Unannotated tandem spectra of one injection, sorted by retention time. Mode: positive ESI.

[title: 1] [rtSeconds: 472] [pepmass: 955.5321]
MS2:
(325.1776,999), (326.1783,349), (653.3396,291), (550.3613,169), (403.3251,165)
(203.8408,141), (580.7647,138), (575.3479,132), (331.1618,129), (477.2824,129)
(644.4025,129), (377.2751,126), (654.3508,126), (327.1381,123), (422.2566,123)
(554.2670,123), (325.2706,116), (777.4279,116), (122.9230,113), (323.2154,113)
(324.1547,113), (610.3519,113)

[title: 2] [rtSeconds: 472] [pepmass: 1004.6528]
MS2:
(374.3055,999), (377.2679,365), (375.3159,330), (283.1258,284), (287.2094,259)
(349.1804,259), (546.3857,249), (308.1601,233), (376.3055,233), (492.8589,233)
(682.4986,228), (222.1477,223), (381.2286,223), (117.0890,213), (226.9553,208)
(375.2524,208), (653.3530,208), (138.0911,203), (379.2067,203), (337.2709,198)
(325.1767,193), (372.1971,193)

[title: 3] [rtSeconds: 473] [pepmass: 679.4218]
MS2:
(679.4218,999), (677.4810,292), (367.1868,224), (359.7207,207), (184.0770,190)
(193.1138,184), (636.1685,177), (348.1992,173), (387.2641,166), (421.2221,160)
(362.2846,156), (664.1394,156), (293.1391,153), (677.4178,153), (181.0798,150)
(222.1487,150), (421.2552,150), (434.1838,150), (677.2780,150), (257.0958,146)
(374.3266,146), (321.2123,143)

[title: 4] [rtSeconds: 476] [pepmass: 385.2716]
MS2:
(343.1931,999), (171.0765,430), (208.1079,364), (137.1313,337), (221.0722,337)
(296.3403,331), (351.8965,331), (383.2009,324), (297.1666,311), (314.2090,304)
(328.1909,304), (344.2067,304), (167.0061,298), (218.9846,298), (142.1169,291)
(207.0956,291), (262.1721,291), (163.1398,284), (247.1507,284), (254.0791,271)
(303.1214,271), (210.0159,265)

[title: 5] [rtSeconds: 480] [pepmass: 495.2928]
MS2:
(139.0757,999), (495.2867,698), (185.0898,654), (253.1252,610), (493.3467,463)
(323.1480,441), (399.2900,433), (435.2696,433), (493.3129,433), (140.0932,411)
(167.0731,404), (247.9995,389), (478.3288,382), (493.2702,375), (281.1399,367)
(299.1395,367), (393.2520,367), (435.1794,367), (394.3144,360), (221.1490,345)
(235.0864,345), (356.2710,345)

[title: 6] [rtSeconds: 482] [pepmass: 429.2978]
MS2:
(329.2517,999), (343.1976,959), (429.2935,802), (140.1473,762), (171.1051,749)
(333.2000,736), (170.1094,723), (427.2438,723), (277.1791,683), (123.1126,670)
(140.9897,670), (204.0821,670), (243.1711,670), (229.1340,657), (351.1165,618)
(239.1315,605), (261.2158,605), (356.1768,605), (88.0854,592), (119.0850,579)
(173.1784,579), (241.1301,579)

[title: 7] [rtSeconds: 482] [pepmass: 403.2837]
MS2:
(401.2996,999), (385.2686,714), (133.0990,518), (337.2007,490), (285.1954,482)
(265.0965,473), (98.0644,464), (197.0776,455), (205.0784,455), (137.1336,446)
(289.1035,446), (327.2215,437), (193.0831,428), (125.0903,401), (167.8378,401)
(203.1732,401), (135.1134,392), (145.0214,392), (124.0817,384), (303.2807,375)
(382.3986,375), (215.1257,366)

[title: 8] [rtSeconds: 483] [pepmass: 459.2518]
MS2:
(457.3493,999), (257.1155,845), (257.1847,266), (361.2066,228), (349.2066,224)
(247.0973,204), (170.1171,197), (274.0598,197), (325.2192,197), (166.9906,193)
(225.0669,193), (373.3355,193), (403.2045,189), (137.0544,185), (224.9176,185)
(277.1890,185), (305.2144,185), (262.2848,181), (258.1133,177), (401.2605,170)
(409.3423,170), (123.0441,166)

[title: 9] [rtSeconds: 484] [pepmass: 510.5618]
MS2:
(510.5606,999), (104.1097,264), (197.0776,222), (184.0683,195), (213.0901,150)
(231.1388,145), (448.2897,141), (508.3051,138), (123.1193,131), (192.1495,131)
(149.1343,128), (152.0775,128), (326.1208,128), (411.7984,128), (143.1080,126)
(163.0788,126), (219.1348,126), (255.1150,123), (223.0852,121), (352.6808,121)
(492.5423,118), (220.9860,116)

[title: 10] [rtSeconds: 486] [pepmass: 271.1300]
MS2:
(99.0009,999), (158.1927,567), (93.0696,423), (145.1006,390), (213.1164,381)
(142.0789,364), (137.1337,356), (172.1089,347), (199.1283,339), (135.1158,330)
(131.0178,322), (165.1261,322), (208.0879,322), (121.1025,313), (171.1025,296)
(256.1709,271), (105.0840,262), (124.9902,212), (172.1298,119), (190.0722,85)

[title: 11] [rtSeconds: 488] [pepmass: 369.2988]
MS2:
(369.2964,999), (211.2121,376), (119.0961,344), (195.0938,337), (149.1273,305)
(233.7489,305), (109.1023,298), (133.1016,298), (297.2049,292), (209.0770,285)
(224.1189,285), (277.1068,285), (167.9955,279), (237.1081,279), (281.0901,279)
(97.9701,272), (300.1561,266), (121.1049,260), (185.0843,260), (115.9997,253)
(323.1737,246), (115.0734,240)

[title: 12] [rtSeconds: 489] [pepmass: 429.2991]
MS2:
(215.0299,999), (111.0820,805), (319.1920,747), (427.3242,699), (144.1028,601)
(215.1233,534), (101.0613,485), (187.0635,485), (298.1870,475), (397.1734,456)
(204.1166,446), (249.1200,446), (151.1441,437), (209.1893,437), (149.0593,427)
(223.0921,427), (386.1840,427), (151.1050,417), (328.1194,417), (399.0558,417)
(275.0894,407), (220.9746,398)

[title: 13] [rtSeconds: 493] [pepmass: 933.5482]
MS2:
(553.2573,999), (554.2533,296), (403.2805,179), (555.2745,149), (570.2086,132)
(253.1793,111), (365.2038,109), (535.4111,104), (334.9176,98), (511.2406,96)
(265.1144,94), (516.3204,94), (931.5690,94), (376.3250,92), (785.4902,92)
(307.1061,89), (504.3562,87), (443.9384,85), (581.2352,83), (613.9619,83)
(686.4251,83), (891.2955,83)

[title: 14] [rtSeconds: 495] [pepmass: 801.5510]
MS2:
(421.2593,999), (403.2831,876), (422.2586,666), (405.3272,222), (504.3242,207)
(179.1111,179), (447.7748,170), (356.9211,157), (475.3559,157), (404.2831,151)
(462.2686,151), (553.2673,151), (279.1577,148), (418.2714,145), (186.1117,142)
(398.2247,142), (449.2857,142), (115.0796,139), (294.9716,139), (386.2764,139)
(401.3073,139), (388.2083,136)

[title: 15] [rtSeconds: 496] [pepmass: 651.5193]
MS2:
(335.2195,999), (339.2854,373), (336.2214,342), (278.2083,62), (337.2257,38)
(279.2107,32), (144.0714,31), (249.1194,28), (122.8698,25), (351.2395,24)
(351.4111,24), (619.3525,24), (224.0984,24), (327.7150,24), (385.1747,24)
(111.0104,23), (141.0913,23), (227.2249,23), (304.7208,23), (307.1891,22)
(334.1961,22), (352.1988,22)

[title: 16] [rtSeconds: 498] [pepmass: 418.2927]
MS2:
(306.1697,999), (418.2962,908), (416.2927,854), (307.1809,481), (221.0515,454)
(322.2382,445), (202.9495,427), (255.1465,409), (351.1841,409), (179.0660,400)
(184.0753,400), (271.2177,400), (293.1367,400), (371.2302,400), (57.9379,390)
(129.0593,390), (147.1192,390), (93.0686,381), (123.0797,381), (342.1682,381)
(99.9877,372), (299.2395,372)

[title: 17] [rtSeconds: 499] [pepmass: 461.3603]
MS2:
(459.3399,999), (459.3052,494), (247.1291,452), (347.2603,370), (221.0544,347)
(351.2401,347), (193.0806,341), (143.0534,317), (123.0775,311), (119.0874,300)
(189.1023,300), (383.2599,282), (212.1965,270), (296.8377,270), (259.1743,264)
(289.2523,264), (300.1870,264), (97.1052,259), (175.1460,259), (208.1079,253)
(418.0139,253), (360.8162,247)

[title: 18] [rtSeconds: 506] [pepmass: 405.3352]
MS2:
(250.1776,999), (178.1212,534), (150.0883,413), (137.0801,344), (266.1705,337)
(206.1488,271), (347.2499,260), (143.0176,223), (403.3185,223), (275.1749,220)
(151.8298,198), (293.1047,198), (279.2209,190), (222.1188,187), (250.2109,183)
(279.0845,183), (123.0823,179), (165.0495,179), (166.1277,179), (345.2341,179)
(349.2263,179), (389.2206,179)

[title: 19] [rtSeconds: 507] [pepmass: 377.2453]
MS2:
(145.1031,999), (331.2101,823), (109.1022,593), (159.1180,571), (311.1476,571)
(357.2599,571), (263.1046,549), (249.1418,527), (290.1513,527), (295.2043,516)
(372.2240,516), (105.0677,494), (156.1097,494), (196.1514,494), (229.1163,494)
(131.0865,483), (247.1259,483), (277.1198,483), (114.0954,472), (259.1294,472)
(171.1157,461), (218.1022,461)

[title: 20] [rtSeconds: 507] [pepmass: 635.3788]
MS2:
(635.3729,999), (377.2406,996), (575.3449,511), (378.2463,382), (633.4639,369)
(221.1719,284), (632.4136,280), (632.4781,221), (577.3464,218), (295.1984,198)
(461.0886,195), (574.3934,195), (576.3797,185), (238.0804,181), (261.2033,171)
(331.2219,171), (415.1905,171), (293.1799,168), (327.1393,168), (402.2027,165)
(371.2356,162), (554.4226,162)

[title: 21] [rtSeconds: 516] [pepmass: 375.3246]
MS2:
(375.3213,999), (373.2211,664), (253.1409,552), (205.0881,456), (249.1739,440)
(240.1730,424), (249.1119,424), (172.9899,400), (373.2136,400), (153.0904,392)
(277.0764,392), (79.0801,384), (311.1261,376), (178.0989,368), (171.1207,360)
(123.0067,352), (278.1443,344), (217.1360,336), (293.1727,336), (179.1377,328)
(180.9938,328), (251.1088,328)

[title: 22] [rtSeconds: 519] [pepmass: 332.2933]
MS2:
(109.1042,999), (168.0933,928), (239.1224,910), (129.0704,874), (163.1449,874)
(188.1153,856), (201.0399,856), (311.1964,856), (186.8944,821), (202.9549,803)
(228.1319,785), (184.1178,767), (131.0656,749), (219.1349,749), (299.0739,749)
(222.1355,714), (231.0814,714), (74.9860,678), (123.1190,642), (241.2754,642)
(330.1336,642), (135.1181,625)

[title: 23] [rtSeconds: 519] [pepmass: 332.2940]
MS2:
(202.1448,999), (119.0872,980), (204.1447,943), (205.0842,943), (289.1451,906)
(278.2406,887), (173.1235,870), (121.0894,832), (179.0711,832), (189.0474,795)
(223.1483,703), (237.1016,684), (273.1087,684), (304.2279,684), (275.1551,666)
(109.1001,647), (191.0559,610), (123.1149,592), (150.1253,592), (160.0230,592)
(173.9940,592), (135.1181,574)

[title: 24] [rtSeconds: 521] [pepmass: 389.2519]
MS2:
(389.2529,999), (179.1416,312), (317.2154,278), (229.1070,273), (151.1512,268)
(149.0255,253), (331.1144,249), (331.1789,249), (235.1351,244), (254.0950,234)
(170.0108,229), (151.0778,224), (222.1118,224), (219.8485,219), (265.1421,214)
(335.2523,210), (248.1153,205), (345.2304,205), (161.0923,200), (341.1966,200)
(387.2525,195), (151.0387,190)

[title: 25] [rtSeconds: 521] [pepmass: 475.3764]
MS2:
(473.3901,999), (475.3737,901), (473.3596,786), (415.3767,377), (164.1226,317)
(195.0740,317), (263.1636,311), (265.0967,311), (205.1583,300), (207.1043,295)
(251.0475,279), (435.3185,279), (455.1795,279), (216.1052,273), (403.1974,273)
(155.0867,268), (299.7627,268), (387.3152,262), (419.3125,262), (421.1894,262)
(436.3348,262), (283.2092,257)

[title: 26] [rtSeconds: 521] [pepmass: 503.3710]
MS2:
(501.3867,999), (501.3506,733), (207.1301,706), (235.1278,641), (500.3863,623)
(154.0919,578), (299.0880,541), (312.2260,532), (375.3250,495), (133.0853,486)
(199.0974,467), (439.2326,458), (443.3535,458), (241.1024,449), (429.3340,449)
(472.3187,449), (340.0468,440), (397.2640,440), (487.2189,440), (139.0797,431)
(167.1425,431), (167.1013,422)

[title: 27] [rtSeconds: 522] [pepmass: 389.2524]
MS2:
(389.2486,999), (179.1420,335), (387.2310,329), (387.1693,244), (387.2986,195)
(341.2698,155), (263.1105,146), (109.1000,143), (197.0776,143), (149.0929,140)
(263.1525,137), (285.1748,137), (123.0772,134), (139.1500,131), (149.0346,131)
(108.9773,128), (315.1974,128), (364.7048,122), (237.1136,119), (159.0779,116)
(207.1012,116), (373.1609,116)

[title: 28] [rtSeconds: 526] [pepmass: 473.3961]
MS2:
(473.3955,999), (401.2245,356), (471.3411,356), (319.1896,270), (166.0177,257)
(135.1207,220), (393.1617,220), (129.0797,216), (119.0853,211), (275.1678,211)
(349.2587,211), (373.2783,211), (353.1602,207), (417.2935,207), (109.1044,203)
(221.1167,203), (261.1488,203), (305.1630,203), (435.3336,198), (206.1577,194)
(303.1255,194), (407.2400,194)

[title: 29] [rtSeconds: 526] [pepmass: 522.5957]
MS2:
(522.5958,999), (322.0799,248), (481.2459,244), (427.3147,236), (463.3348,208)
(324.2660,205), (478.1726,201), (151.0365,197), (178.0555,193), (192.0699,193)
(221.1167,193), (270.3074,193), (111.1177,189), (149.9622,185), (293.1393,185)
(439.2458,185), (277.1499,181), (269.1372,177), (256.2765,173), (268.1097,173)
(481.3245,173), (509.3793,173)

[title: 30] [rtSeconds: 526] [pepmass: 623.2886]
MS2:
(623.2839,999), (605.2765,809), (545.2524,629), (320.1528,380), (621.4300,323)
(546.2570,296), (321.1600,283), (573.2480,266), (606.2778,266), (591.2653,250)
(620.9099,190), (279.1323,186), (561.3884,186), (299.1774,183), (485.2268,176)
(228.1424,170), (459.2100,170), (563.0118,170), (207.1131,166), (351.2549,166)
(389.2955,166), (143.0701,163)

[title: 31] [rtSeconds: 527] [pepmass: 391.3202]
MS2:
(389.2491,999), (123.0811,680), (391.3235,616), (179.1406,399), (149.0227,249)
(389.3466,185), (247.2041,179), (283.9234,179), (337.1356,172), (147.1178,166)
(261.1454,166), (193.1636,160), (315.2969,160), (193.0806,156), (389.3047,156)
(336.2810,150), (249.1167,147), (295.1598,147), (166.0739,144), (251.1217,144)
(263.1078,144), (294.2885,144)

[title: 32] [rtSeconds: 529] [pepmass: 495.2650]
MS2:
(495.2639,999), (493.3863,137), (119.0871,112), (411.3620,111), (434.2367,101)
(321.1259,99), (323.1549,99), (381.3599,97), (321.2222,95), (493.3082,95)
(152.0749,93), (251.1180,93), (493.2334,92), (143.1126,90), (155.1060,90)
(240.2678,88), (263.2008,88), (460.2289,88), (67.9779,86), (242.1478,86)
(323.1836,86), (185.0811,84)

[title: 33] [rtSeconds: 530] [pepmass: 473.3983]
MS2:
(319.1104,999), (471.3731,951), (172.1120,816), (137.1312,658), (302.2278,658)
(307.1147,634), (105.9199,622), (345.2299,622), (435.2077,622), (165.0006,597)
(321.0867,597), (217.2003,585), (413.3409,561), (456.3687,561), (120.0774,548)
(256.2519,548), (263.0525,548), (263.1262,548), (127.0386,536), (341.2513,536)
(427.2352,536), (201.0820,524)

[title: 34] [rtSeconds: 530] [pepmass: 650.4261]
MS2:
(591.4017,999), (590.4108,917), (647.4531,917), (648.9156,734), (568.4163,662)
(439.2737,622), (261.0998,571), (647.5103,571), (307.2029,540), (265.1158,530)
(303.3013,510), (242.1106,500), (361.2755,500), (164.1198,489), (279.1207,489)
(374.0263,489), (547.4363,479), (267.1516,469), (414.9706,469), (438.7816,459)
(593.4028,459), (333.0907,449)

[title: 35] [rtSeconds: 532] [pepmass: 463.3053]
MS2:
(463.2992,999), (353.1846,453), (461.2690,325), (352.1722,298), (449.4569,256)
(460.3843,228), (148.1227,221), (375.2551,221), (376.2551,221), (461.3271,221)
(184.0836,213), (302.8549,209), (444.2819,205), (109.1088,201), (149.1446,201)
(351.8668,201), (460.2938,201), (123.0443,197), (128.1113,197), (137.1314,197)
(381.2016,194), (444.3448,190)

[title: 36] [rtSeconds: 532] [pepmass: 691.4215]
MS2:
(691.4191,999), (358.3091,477), (359.3116,139), (226.9483,112), (689.5117,104)
(421.2223,92), (169.0857,87), (351.9303,86), (115.0754,81), (355.2169,79)
(621.5396,79), (289.9173,77), (333.2366,76), (445.1675,72), (465.3334,72)
(570.8688,72), (245.2147,71), (630.4358,71), (117.0932,69), (165.0546,69)
(181.1198,69), (265.1390,69)

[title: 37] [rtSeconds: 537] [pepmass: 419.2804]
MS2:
(417.3686,999), (417.2918,803), (316.1631,787), (143.0318,742), (247.1788,727)
(161.0215,712), (321.1405,712), (417.3287,712), (171.0602,696), (123.0393,681)
(137.0664,681), (192.1357,681), (193.0970,681), (301.1633,681), (317.1299,681)
(163.1525,666), (191.0695,666), (307.1544,666), (199.0581,651), (179.0658,636)
(352.3558,636), (359.1995,636)

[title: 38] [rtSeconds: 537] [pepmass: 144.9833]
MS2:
(121.9713,999), (123.9687,322), (133.9633,301), (105.9595,267), (103.9648,240)
(117.0629,233), (131.9626,226)

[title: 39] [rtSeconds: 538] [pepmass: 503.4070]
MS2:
(503.4059,999), (501.3829,659), (391.2116,367), (195.1044,349), (291.1519,287)
(485.3881,283), (443.4511,270), (446.4613,270), (245.1178,230), (310.1052,225)
(361.2278,225), (205.1154,221), (294.9337,221), (433.2835,221), (500.5228,221)
(291.2198,217), (323.1837,217), (122.1055,208), (398.8760,208), (104.1069,203)
(207.0956,203), (404.9208,203)

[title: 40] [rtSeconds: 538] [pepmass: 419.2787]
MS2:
(419.2771,999), (417.2151,595), (401.2964,520), (279.1581,503), (417.2439,503)
(345.2116,454), (151.1462,429), (253.1408,429), (151.1144,413), (276.0866,413)
(215.1111,405), (363.2468,396), (151.8544,388), (199.0861,388), (391.2412,388)
(404.2683,388), (124.0817,380), (149.1343,380), (359.2974,380), (111.0419,371)
(137.0940,371), (164.1123,371)

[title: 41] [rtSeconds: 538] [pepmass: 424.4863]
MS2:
(424.4856,999), (264.2741,119), (135.1153,94), (207.0497,94), (377.1624,92)
(138.1376,90), (189.1677,90), (110.1043,87), (203.1789,87), (95.0857,84)
(131.0906,80), (224.9206,80), (359.2596,80), (357.2630,79), (227.9425,75)
(135.0845,74), (149.1294,74), (175.1485,74), (209.0737,74), (221.1872,74)
(315.0703,74), (205.0043,72)

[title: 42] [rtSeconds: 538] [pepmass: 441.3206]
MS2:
(181.0518,999), (109.0676,607), (153.0563,462), (109.0989,285), (179.1083,261)
(233.2070,261), (182.0484,252), (110.0697,243), (221.2257,243), (385.1969,243)
(273.1710,233), (324.3261,224), (340.3219,224), (123.1237,219), (357.2442,219)
(137.0753,210), (274.2246,210), (134.9446,205), (138.9834,205), (177.1691,205)
(433.2421,205), (154.0547,201)

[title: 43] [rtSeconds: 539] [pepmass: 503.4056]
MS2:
(503.4061,999), (501.3828,710), (391.2042,471), (193.0803,465), (163.1109,460)
(393.2342,449), (486.3991,437), (485.3944,392), (500.3805,375), (445.3702,369)
(123.1177,358), (417.3053,318), (501.2838,307), (149.0954,301), (233.2191,301)
(333.2761,295), (354.2223,295), (415.3830,295), (333.2034,290), (416.3932,290)
(162.9974,284), (339.4009,278)

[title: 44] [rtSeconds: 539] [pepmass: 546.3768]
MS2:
(546.3739,999), (165.0551,446), (544.4425,425), (544.3879,368), (544.3724,350)
(183.0686,325), (308.1490,278), (432.2293,250), (489.3150,228), (543.4367,221)
(238.1537,218), (544.3547,218), (137.0590,207), (233.1097,203), (293.1725,203)
(161.0669,200), (281.1350,193), (321.2758,193), (359.3237,189), (489.4792,189)
(323.1694,185), (401.2724,185)

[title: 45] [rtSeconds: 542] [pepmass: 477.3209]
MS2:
(477.3190,999), (153.0564,475), (365.1917,427), (475.3908,170), (475.3517,157)
(366.1954,138), (253.0661,130), (193.0472,124), (171.0687,117), (417.2968,97)
(474.4083,97), (151.1519,94), (109.1042,86), (475.2939,86), (402.3539,85)
(252.3088,83), (185.0894,82), (212.1209,82), (417.3457,77), (125.0626,76)
(219.1408,76), (221.1133,76)

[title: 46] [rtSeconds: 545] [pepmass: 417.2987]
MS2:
(415.2966,999), (62.9058,629), (351.1391,595), (146.9863,572), (373.3035,572)
(179.0658,550), (133.1014,539), (123.0398,527), (401.3141,527), (359.2006,505)
(360.2641,505), (415.3564,494), (113.0581,483), (139.0821,483), (277.1395,483)
(371.2529,483), (130.0968,471), (97.0639,460), (315.2225,460), (319.2424,460)
(235.0894,449), (303.1551,438)

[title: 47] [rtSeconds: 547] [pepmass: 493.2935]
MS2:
(491.3225,999), (490.4157,808), (493.2982,690), (491.3681,672), (431.3801,636)
(247.1694,618), (335.2303,618), (343.3026,545), (191.1823,509), (220.9387,509)
(373.3303,509), (193.0887,490), (386.3124,481), (415.3238,481), (158.0902,472)
(202.1051,472), (353.1034,472), (209.0968,463), (307.0253,463), (151.1486,454)
(220.1407,454), (420.2813,454)

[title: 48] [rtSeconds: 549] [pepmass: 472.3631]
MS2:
(153.0549,999), (171.0669,367), (417.3650,323), (125.0574,264), (362.2285,259)
(361.2043,223), (154.0563,211), (135.0444,203), (469.3608,186), (250.1166,175)
(172.1150,173), (110.9791,159), (457.3140,159), (306.1335,153), (390.7970,150)
(245.1493,147), (362.3072,139), (405.2606,139), (469.7748,139), (155.0569,136)
(50.9287,134), (101.0612,134)

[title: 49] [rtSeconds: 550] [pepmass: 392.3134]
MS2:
(149.0226,999), (125.0661,981), (134.8224,517), (140.0651,456), (207.1246,438)
(347.2678,430), (209.0712,412), (279.2046,412), (332.2988,412), (153.0529,403)
(216.1257,403), (169.0885,394), (99.0446,386), (291.2714,386), (279.1543,377)
(330.1088,368), (131.0886,359), (163.1528,359), (167.9904,359), (165.0931,350)
(191.1111,350), (389.2477,350)

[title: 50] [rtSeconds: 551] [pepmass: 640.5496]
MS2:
(640.5526,999), (477.3199,422), (297.2058,297), (638.5347,245), (298.1643,228)
(195.1741,149), (280.1584,132), (119.0852,129), (335.1919,117), (299.2120,111)
(413.2747,86), (477.3894,86), (609.3741,85), (306.1998,83), (276.1227,82)
(133.0832,80), (133.1085,80), (478.3858,80), (109.1013,78), (276.2063,78)
(95.0859,77), (263.1533,74)

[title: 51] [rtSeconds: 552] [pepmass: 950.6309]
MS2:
(477.3177,999), (478.3213,298), (479.3235,152), (493.2935,137), (413.2611,131)
(474.3569,76), (494.2929,68), (482.5268,67), (560.3938,46), (496.3120,45)
(495.3017,40), (480.3287,33), (558.3762,33), (226.9481,32), (561.3776,28)
(753.1583,27), (399.1389,26), (335.0703,25), (417.3954,25), (465.2475,25)
(563.4037,25), (639.4453,25)

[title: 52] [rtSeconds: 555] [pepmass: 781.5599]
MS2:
(413.2651,999), (391.2832,843), (392.2852,292), (414.2695,270), (417.3686,82)
(415.3536,68), (307.1502,50), (226.9508,47), (389.2342,46), (393.3015,45)
(415.2662,44), (417.3357,44), (431.3762,41), (244.1685,40), (778.5433,40)
(401.2968,38), (415.1902,38), (410.1807,38), (751.9896,38), (239.0937,37)
(198.8336,36), (301.1842,36)

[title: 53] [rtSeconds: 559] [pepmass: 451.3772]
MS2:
(449.2693,999), (451.3752,913), (114.0915,490), (123.1171,490), (277.1395,490)
(449.3578,437), (319.2246,410), (107.0929,390), (109.1050,351), (115.0988,344)
(167.0859,331), (170.1536,331), (111.0818,324), (265.2523,324), (86.8922,318)
(97.0266,311), (121.1026,311), (147.1190,311), (223.0888,311), (235.1321,311)
(263.1528,311), (392.2145,311)

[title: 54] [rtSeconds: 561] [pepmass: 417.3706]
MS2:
(417.3709,999), (415.2430,609), (415.3221,542), (401.2928,469), (329.1942,414)
(121.1442,353), (371.2452,323), (187.0714,317), (202.1307,317), (399.2819,305)
(111.0441,286), (321.1733,274), (359.2487,274), (181.0448,268), (313.2010,268)
(329.2484,268), (331.2920,268), (345.1861,268), (361.2016,268), (210.0881,262)
(234.1565,262), (185.0407,256)

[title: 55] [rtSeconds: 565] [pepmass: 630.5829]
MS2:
(284.2949,999), (285.2952,318), (627.5081,94), (628.5061,93), (279.1610,89)
(627.4586,75), (220.9359,73), (628.4240,72), (158.9656,70), (628.4742,63)
(561.3597,60), (329.1977,55), (226.9527,52), (150.0984,51), (293.1742,48)
(137.1081,47), (318.3327,45), (377.3096,43), (628.7699,43), (294.1483,42)
(606.0663,42), (203.1393,41)

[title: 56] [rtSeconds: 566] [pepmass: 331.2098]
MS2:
(331.2110,999), (111.0524,194), (197.1224,194), (272.1259,194), (145.0981,190)
(179.0417,182), (249.1132,169), (107.0856,161), (203.0711,157), (239.0515,149)
(135.1273,145), (119.0807,140), (193.8028,120), (315.1940,87), (206.1572,66)

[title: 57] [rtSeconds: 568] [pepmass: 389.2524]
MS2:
(389.2486,999), (387.2941,234), (261.1495,192), (387.2068,175), (124.0729,117)
(387.2458,117), (271.1452,115), (331.2520,115), (365.2602,110), (143.0390,108)
(387.3380,108), (167.0756,105), (345.2872,105), (215.1259,103), (343.2584,103)
(263.1624,101), (309.1808,101), (321.1477,101), (147.0418,98), (184.8954,98)
(265.2231,98), (206.1258,96)

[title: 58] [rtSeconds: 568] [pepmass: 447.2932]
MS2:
(447.2874,999), (445.2327,321), (445.2973,206), (445.3618,205), (445.3104,156)
(219.1319,136), (388.2916,119), (112.1204,113), (242.9384,107), (401.3090,107)
(158.9657,103), (385.3061,103), (195.0628,101), (275.1352,97), (311.1648,97)
(261.1451,93), (95.0877,92), (107.0867,90), (153.0486,90), (431.2760,88)
(301.1841,86), (306.2829,86)

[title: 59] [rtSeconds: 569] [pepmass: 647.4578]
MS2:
(647.4584,999), (645.4007,208), (645.4872,194), (441.2910,179), (237.1485,144)
(281.1399,134), (226.9478,111), (320.1922,108), (644.5056,104), (557.4825,102)
(585.4803,99), (164.1198,92), (294.1309,90), (583.3640,90), (242.9242,88)
(111.1145,87), (261.1834,87), (517.3098,87), (644.3951,87), (387.3220,85)
(645.4498,85), (97.1187,83)

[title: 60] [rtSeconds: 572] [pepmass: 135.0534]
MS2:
(121.0884,999), (106.0671,578), (120.0972,343), (94.0754,304), (120.0782,297)
(119.1220,78)

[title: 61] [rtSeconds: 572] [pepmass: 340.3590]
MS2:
(340.3567,999), (338.3410,122), (270.3164,102), (256.1419,97), (97.1022,90)
(111.0816,79), (157.1056,77), (231.1356,76), (150.1324,74), (284.2280,74)
(255.1458,72), (279.2870,72), (338.1625,72), (296.3287,69), (130.1204,67)
(177.1240,67), (123.1236,66), (125.1281,64), (186.1928,64), (134.8913,62)
(177.1611,62), (207.0897,62)

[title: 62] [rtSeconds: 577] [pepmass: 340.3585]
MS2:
(340.3562,999), (338.3426,132), (154.1290,101), (255.1589,96), (201.2093,92)
(320.3172,90), (322.1400,85), (205.2011,81), (137.0988,78), (209.1285,74)
(210.2208,74), (109.1001,72), (123.1160,72), (273.0692,67), (155.0916,65)
(179.1031,63), (240.2440,63), (337.9178,63), (105.9262,61), (158.1453,61)
(218.1285,60), (94.0773,58)

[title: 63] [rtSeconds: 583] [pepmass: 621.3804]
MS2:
(619.3698,999), (619.4568,931), (619.5103,823), (618.5062,810), (466.5381,796)
(226.9532,770), (166.0943,729), (441.7346,715), (99.0861,702), (342.9413,688)
(618.4724,688), (563.4077,662), (366.2041,648), (164.0894,635), (349.1056,635)
(151.1536,621), (243.1184,621), (247.2414,621), (285.0611,621), (566.4592,621)
(130.1581,607), (421.3282,607)

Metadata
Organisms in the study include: Acropora, Porites
Mass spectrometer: maXis
Method: maXis qTOF positive mode
Transect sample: A
Setting: Malden island
Material: coral or algae tissue disc
Extract: 70% methanol
Project: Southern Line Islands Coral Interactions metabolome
